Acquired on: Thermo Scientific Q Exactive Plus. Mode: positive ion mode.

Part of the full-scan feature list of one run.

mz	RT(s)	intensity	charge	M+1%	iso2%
662.1128	736	7.5e5	-	-	-
662.3633	736	7.2e5	-	-	-
673.3694	736	5.2e5	-	-	-
256.2634	737	1.5e6	-	-	-
462.3419	737	1.2e6	-	-	-
424.2900	737	5.6e5	-	-	-
651.1060	737	5.3e5	2	41	-
832.4438	737	4.8e5	3	118	-
847.4536	737	4.6e5	-	-	-
316.2843	737	3.4e6	1	16	-
773.7432	737	8.8e5	3	96	-
803.0934	737	6.0e5	3	116	-
817.7688	737	6.0e5	3	98	-
788.4185	737	5.8e5	3	141	-
629.0930	737	5.0e5	-	-	-
607.0799	737	4.6e5	-	-	-
409.1616	738	1.4e6	-	-	-
419.3516	738	1.2e6	-	-	-
744.3925	738	1.1e6	3	95	-
759.0677	738	8.6e5	3	133	-
563.3760	738	6.5e5	1	30	-
375.2891	739	4.2e6	1	22	-
401.3410	739	2.1e6	1	31	-
383.3304	739	2.0e6	1	28	-
172.1694	739	1.9e6	-	-	-
399.3254	739	1.9e6	-	-	-
685.6918	739	1.6e6	3	95	-
715.0419	739	1.4e6	3	93	-
700.3667	739	1.3e6	3	106	-
339.2680	739	1.3e6	-	-	-
302.2687	739	1.2e6	-	-	-
332.3157	739	1.2e6	-	-	-
729.7176	739	1.0e6	3	131	-
431.2762	739	9.9e5	-	-	-
258.2790	739	8.1e5	-	-	-
602.4464	739	5.5e5	1	32	-
381.3147	739	5.1e5	-	-	-
453.3566	739	4.9e5	-	-	-
646.4727	739	4.7e5	1	31	-
470.3834	740	1.8e6	1	30	-
671.0165	740	1.7e6	3	94	-
244.2634	740	1.7e6	-	-	-
417.3359	740	1.5e6	-	-	-
656.3407	740	1.3e6	3	124	-
541.3936	740	1.3e6	1	34	-
304.2843	740	9.7e5	-	-	-
572.3997	740	8.7e5	1	30	44
931.4680	740	8.6e5	2	88	-
475.3390	740	7.1e5	-	-	-
719.7019	740	6.9e5	-	-	-
705.0264	740	6.8e5	3	84	-
953.4807	740	6.5e5	-	-	-
486.3447	740	6.0e5	2	49	-
734.7110	740	5.9e5	-	-	-
975.9964	740	5.2e5	-	-	-
470.3318	741	3.0e6	1	24	-
417.1175	741	1.3e6	-	-	-
568.1443	741	1.2e6	-	-	-
641.6657	741	1.0e6	3	89	-
887.4420	741	9.7e5	2	71	-
909.4553	741	8.5e5	2	91	-
453.3054	741	7.0e5	1	24	-
442.3187	741	6.9e5	2	46	-
193.0493	741	6.1e5	-	-	-
690.3516	741	5.5e5	3	110	-
464.3318	741	5.4e5	2	46	-
675.6749	741	5.4e5	3	93	-
508.3578	741	5.2e5	2	51	-
661.3351	741	5.0e5	-	-	-
399.1071	741	1.1e6	-	-	-
843.4162	741	9.6e5	2	109	-
865.4292	741	9.4e5	2	93	-
612.3152	741	8.1e5	-	-	-
626.9903	741	7.4e5	3	106	-
534.3452	741	7.2e5	-	-	-
777.3765	742	2.1e6	2	73	-
799.3898	742	1.8e6	2	80	-
821.4026	742	1.3e6	2	81	-
582.9645	742	8.2e5	3	73	-
553.6132	742	6.5e5	-	-	-
568.6236	742	6.1e5	-	-	-
631.9845	742	4.9e5	-	-	-
733.3504	743	3.2e6	2	71	-
755.3632	743	2.7e6	2	72	-
806.3797	743	7.6e5	2	94	-
214.2527	743	7.5e5	-	-	-
828.3925	743	7.2e5	2	80	-
850.4060	743	6.8e5	2	73	-
724.8376	743	5.1e5	-	-	-
746.8500	743	4.6e5	-	-	-
667.3110	744	3.3e6	2	67	-
711.3373	744	3.2e6	2	71	-
612.1703	744	3.1e6	-	-	-
689.3242	744	2.7e6	2	69	-
291.1700	744	1.6e6	-	-	-
577.1336	744	1.3e6	-	-	-
149.0232	744	9.6e5	-	-	-
784.3661	744	8.6e5	2	76	-
650.2852	744	7.4e5	-	-	-
658.7991	744	7.0e5	2	53	-
636.7847	744	6.7e5	2	82	-
702.8243	744	6.6e5	-	-	-
591.3169	745	3.7e6	1	37	-
303.1694	745	3.6e6	1	24	-
645.2982	745	3.1e6	2	72	-
623.2847	745	2.1e6	2	60	-
468.2474	745	1.6e6	1	32	-
180.1017	745	1.4e6	-	-	-
696.3133	745	1.3e6	2	63	-
740.3400	745	1.2e6	2	65	-
718.3274	745	1.0e6	2	100	-
762.3533	745	9.2e5	2	79	-
647.2514	745	8.8e5	1	32	-
628.2716	745	6.6e5	-	-	-
498.3262	745	6.6e5	-	-	-
97.4245	745	6.1e5	-	-	-
382.2430	745	5.9e5	-	-	-
606.2594	745	5.0e5	-	-	-
576.3365	745	4.5e5	-	-	-
639.1694	745	1.8e6	-	-	-
1008.4056	745	1.6e6	1	51	-
601.2715	745	1.3e6	2	63	-
1052.4304	745	1.2e6	-	-	-
674.3002	745	1.2e6	2	60	-
652.2876	745	1.1e6	2	46	-
579.2594	745	1.0e6	2	64	-
621.1590	745	1.0e6	-	-	-
1096.4566	745	9.1e5	1	68	-
630.2753	745	6.5e5	-	-	-
700.2219	745	5.4e5	-	-	-
391.2837	746	3.7e6	1	24	-
656.1961	746	1.8e6	-	-	-
920.3529	746	1.4e6	1	46	-
832.3008	746	1.4e6	1	45	-
876.3266	746	1.3e6	1	48	-
964.3789	746	1.2e6	1	51	-
788.2748	746	1.2e6	1	37	-
744.2480	746	7.0e5	-	-	-
258.2790	746	6.6e5	-	-	-
410.2379	746	5.5e5	-	-	-
535.2328	746	5.4e5	-	-	-
793.2297	746	4.8e5	-	-	-
294.1698	747	6.9e5	-	-	-
277.1433	747	6.0e5	-	-	-
358.2948	748	1.1e6	-	-	-
258.1340	748	5.6e5	-	-	-
235.1179	748	4.9e5	-	-	-
199.1691	749	1.3e6	-	-	-
453.3570	749	1.2e6	-	-	-
357.3109	749	1.0e6	-	-	-
272.2946	749	8.0e5	-	-	-
341.2586	749	8.0e5	-	-	-
181.1586	749	7.8e5	-	-	-
286.2738	749	6.3e5	-	-	-
343.2630	749	4.8e5	-	-	-
437.1930	749	2.2e6	1	24	-
272.2583	749	1.7e6	-	-	-
119.0856	749	8.5e5	-	-	-
484.3474	750	2.6e6	1	25	6
467.3211	750	7.2e5	-	-	-
298.2740	751	1.4e6	1	19	-
392.2784	751	1.3e6	-	-	-
396.2590	752	2.0e6	1	20	-
556.4050	752	1.1e6	1	32	-
286.3104	753	2.9e6	1	17	-
327.0080	753	2.7e6	1	9	92
331.0020	753	8.5e5	-	-	-
346.3315	754	2.3e6	1	22	-
484.3630	754	1.1e6	-	-	-
431.3153	754	8.8e5	-	-	-
468.3162	755	4.8e5	1	31	-
357.2786	756	1.2e6	-	-	-
371.3266	756	1.1e6	-	-	-
515.3656	756	6.6e5	2	46	-
537.3787	756	6.1e5	2	54	-
390.3575	756	4.7e5	-	-	-
471.3397	756	6.9e5	2	49	-
449.3265	756	6.8e5	2	45	-
493.3526	756	6.3e5	2	58	-
440.3366	756	5.1e5	1	36	-
373.2736	757	2.5e6	1	26	-
376.2592	757	1.7e6	1	23	-
417.3360	757	9.2e5	1	28	-
316.2848	757	6.8e5	-	-	-
355.2630	757	5.0e5	1	31	-
427.3139	757	4.8e5	2	51	-
360.3107	758	2.8e6	1	23	-
376.3055	760	3.7e6	-	-	-
387.1927	760	1.1e6	-	-	-
660.4886	760	4.9e5	1	38	-
258.2792	760	9.5e5	1	15	-
490.1701	761	2.3e6	1	24	-
473.1436	761	1.3e6	-	-	-
450.4044	761	5.0e5	-	-	-
482.3315	762	7.1e5	1	25	-
92.0368	763	1.8e6	-	-	-
599.4356	763	1.7e6	1	45	-
621.4176	763	1.4e6	1	27	-
97.4244	763	1.1e6	-	-	-
630.4414	763	1.0e6	1	33	-
544.3680	763	6.5e5	1	51	-
730.5236	763	6.5e5	-	-	-
566.3817	763	6.1e5	-	-	-
939.4364	763	5.4e5	2	118	-
429.1173	764	3.1e6	1	26	-
295.1172	764	2.9e6	-	-	-
94.1590	764	2.6e6	-	-	-
700.4766	764	2.6e6	1	44	-
165.0755	764	2.6e6	-	-	-
490.3517	764	2.5e6	-	-	-
91.0539	764	2.5e6	-	-	-
133.0645	764	2.1e6	-	-	-
458.2530	764	2.1e6	1	30	-
107.0853	764	2.0e6	-	-	-
460.2688	764	1.9e6	1	31	-
511.3470	764	1.2e6	1	29	-
443.1718	764	1.2e6	-	-	-
895.4100	764	1.1e6	2	62	-
453.1666	764	1.1e6	1	30	-
321.2059	764	1.1e6	-	-	-
94.5982	764	1.0e6	-	-	-
917.4225	764	9.4e5	2	100	-
165.0908	764	8.8e5	-	-	-
522.3544	764	8.7e5	2	35	-
272.2946	764	8.3e5	-	-	-
256.2269	764	8.1e5	-	-	-
542.3526	764	7.5e5	-	-	-
533.3284	764	7.3e5	-	-	-
94.0459	764	6.9e5	-	-	-
103.8009	764	6.9e5	-	-	-
385.3416	764	6.8e5	-	-	-
255.5820	764	6.7e5	-	-	-
105.0695	764	5.1e5	-	-	-
924.9142	764	4.8e5	-	-	-
446.1438	764	2.0e6	1	29	-
279.2315	764	1.6e6	-	-	-
347.2212	764	1.4e6	-	-	-
556.3680	764	1.2e6	1	26	-
446.2528	764	8.2e5	-	-	-
873.3969	764	8.0e5	2	100	-
851.8868	764	7.8e5	-	-	-
478.3295	764	6.6e5	2	53	-
867.3702	764	6.6e5	1	51	-
500.3429	764	6.4e5	2	76	-
515.1355	764	4.9e5	-	-	-
315.2527	765	1.2e6	-	-	-
372.3104	765	1.1e6	-	-	-
829.3713	765	9.6e5	2	77	-
807.3591	765	8.5e5	2	71	-
751.4370	765	5.8e5	-	-	-
417.3360	766	9.3e5	-	-	-
183.0803	766	8.1e5	-	-	-
440.2848	767	1.2e6	1	31	-
468.2797	767	8.0e5	-	-	-
785.3451	767	8.0e5	2	72	-
763.3324	767	6.6e5	2	81	-
741.3191	767	9.0e5	2	72	-
760.1861	767	9.0e5	-	-	-
390.2669	767	7.1e5	-	-	-
743.1599	767	6.2e5	-	-	-
719.3060	767	5.6e5	2	82	-
409.3421	768	3.0e6	1	25	-
716.5084	768	1.9e6	1	47	-
297.2423	768	1.8e6	1	15	-
84.0809	768	1.5e6	1	7	-
110.5215	768	5.1e5	-	-	-
610.4259	768	5.0e5	2	78	-
286.3103	769	1.2e6	1	16	-
588.4125	769	5.2e5	2	68	-
330.3000	770	7.5e5	-	-	-
566.3999	770	6.8e5	2	61	-
314.3051	771	8.5e5	1	19	-
174.1276	771	7.6e5	1	13	-
804.2123	771	7.5e5	1	48	-
329.2142	771	7.5e5	1	20	-
787.1857	771	5.1e5	-	-	-
542.3889	771	2.9e6	1	30	27
852.3996	771	1.2e6	1	33	-
614.4466	771	1.2e6	1	32	-
847.4434	771	8.7e5	-	-	-
522.3734	771	8.6e5	2	62	-
500.3603	771	8.2e5	2	56	-
442.3521	771	5.9e5	-	-	-
525.3627	771	5.6e5	-	-	-
421.2943	771	4.6e5	-	-	-
478.3472	772	9.3e5	2	46	-
454.3005	773	3.0e6	1	22	3
398.3261	773	1.5e6	1	27	-
498.2876	773	1.0e6	1	29	-
456.3342	773	9.0e5	2	45	-
386.3261	773	4.8e5	-	-	-
244.2269	775	3.6e6	1	15	-
344.3155	775	1.4e6	1	20	-
312.1590	775	1.2e6	1	23	-
526.3574	775	7.8e5	1	28	-
434.3213	775	7.7e5	2	36	-
470.3255	775	2.2e6	1	31	-
714.4923	775	5.5e5	-	-	-
314.1746	775	5.4e5	-	-	-
227.2004	776	1.9e6	1	14	-
688.4831	777	6.9e5	1	35	14
329.2143	777	5.9e5	-	-	-
312.2894	777	5.3e5	-	-	-
110.5216	777	5.1e5	-	-	-
193.1748	778	2.4e6	-	-	-
346.3314	778	1.2e6	1	18	-
170.1721	778	7.9e5	-	-	-
335.2213	778	5.5e5	-	-	-
424.3416	779	6.9e5	-	-	-
440.2765	779	6.8e5	-	-	-
529.3629	779	5.2e5	2	48	-
631.1413	779	4.1e6	1	34	9
330.3364	779	2.4e6	1	19	-
377.1955	779	7.9e5	-	-	-
591.1485	779	5.4e5	-	-	-
485.3369	779	4.7e5	2	58	-
375.2890	780	2.9e6	1	28	-
786.5959	780	1.1e6	1	33	-
339.2678	780	8.6e5	-	-	-
382.0871	780	4.7e5	-	-	-
100.5098	780	4.6e5	-	-	-
674.5040	781	4.0e6	1	38	10
317.2684	781	1.2e6	-	-	-
383.3305	781	9.5e5	1	30	-
657.4775	781	8.0e5	1	40	11
339.2506	781	7.0e5	-	-	-
679.4592	781	6.4e5	1	40	-
337.2345	781	6.4e5	-	-	-
540.3732	781	6.1e5	1	31	-
450.3571	781	5.6e5	-	-	-
315.2527	781	5.4e5	-	-	-
586.4153	782	4.0e6	1	29	8
419.3515	782	2.3e6	1	29	-
401.3410	782	1.4e6	-	-	-
569.3890	782	6.4e5	1	31	-
326.3052	782	1.3e6	1	19	-
416.3551	782	1.2e6	1	23	-
526.3215	782	6.4e5	1	26	-
312.1592	782	5.0e5	-	-	-
286.3103	783	7.9e5	1	21	-
617.4345	783	4.7e5	2	59	-
314.3052	784	2.3e6	1	23	-
498.3267	784	1.3e6	1	29	-
462.3422	784	6.1e5	-	-	-
595.4210	784	5.5e5	2	71	-
299.2580	785	1.2e6	1	17	-
281.2475	785	7.8e5	-	-	-
573.4078	785	7.1e5	2	56	-
339.2506	785	6.2e5	-	-	-
411.3578	786	3.2e6	1	24	-
356.3521	786	8.6e5	1	23	-
322.2587	786	7.8e5	-	-	-
498.3631	786	6.7e5	-	-	-
199.1691	786	6.3e5	-	-	-
327.2141	786	6.1e5	-	-	-
305.2322	786	5.1e5	-	-	-
373.2735	786	2.0e6	1	23	-
410.3109	786	1.5e6	-	-	-
366.2849	786	1.4e6	-	-	-
112.0178	786	1.3e6	-	-	-
454.3371	786	1.1e6	-	-	-
551.3943	786	7.7e5	2	58	-
316.1907	786	5.9e5	-	-	-
328.3208	786	5.7e5	-	-	-
284.2947	787	1.1e6	1	19	-
529.3812	787	9.7e5	2	54	-
139.9877	788	1.1e6	-	-	-
99.5121	788	1.1e6	-	-	-
507.3682	788	1.0e6	2	48	-
354.2847	789	4.1e6	1	17	-
111.0201	789	3.4e6	-	-	-
600.4309	789	2.3e6	1	34	8
485.3551	789	1.0e6	2	56	-
512.3420	790	2.7e6	1	28	-
394.2771	790	1.3e6	1	24	-
417.2954	790	1.1e6	1	21	-
672.4883	790	9.7e5	1	36	-
463.3420	790	9.6e5	2	51	-
399.3578	790	8.2e5	1	22	-
224.2008	790	7.6e5	-	-	-
441.3290	790	6.5e5	2	55	-
584.3996	791	7.0e5	1	35	-
296.2246	791	6.9e5	-	-	-
402.3446	792	4.5e5	-	-	-
383.3305	793	2.3e6	1	27	-
426.3572	793	2.2e6	1	25	-
349.2372	793	1.2e6	-	-	-
311.1674	793	9.0e5	-	-	-
165.0909	793	8.5e5	-	-	-
468.3679	794	2.2e6	1	28	-
415.3203	794	1.1e6	1	31	-
536.3703	794	5.4e5	2	55	-
746.5248	794	5.2e5	1	42	-
514.3580	794	5.2e5	2	65	-
492.3447	795	5.8e5	2	42	-
276.1592	796	1.8e6	1	16	-
291.1952	796	1.7e6	1	19	-
512.3032	796	1.0e6	1	28	-
470.3319	796	5.2e5	2	53	-
184.9854	797	5.4e5	-	-	-
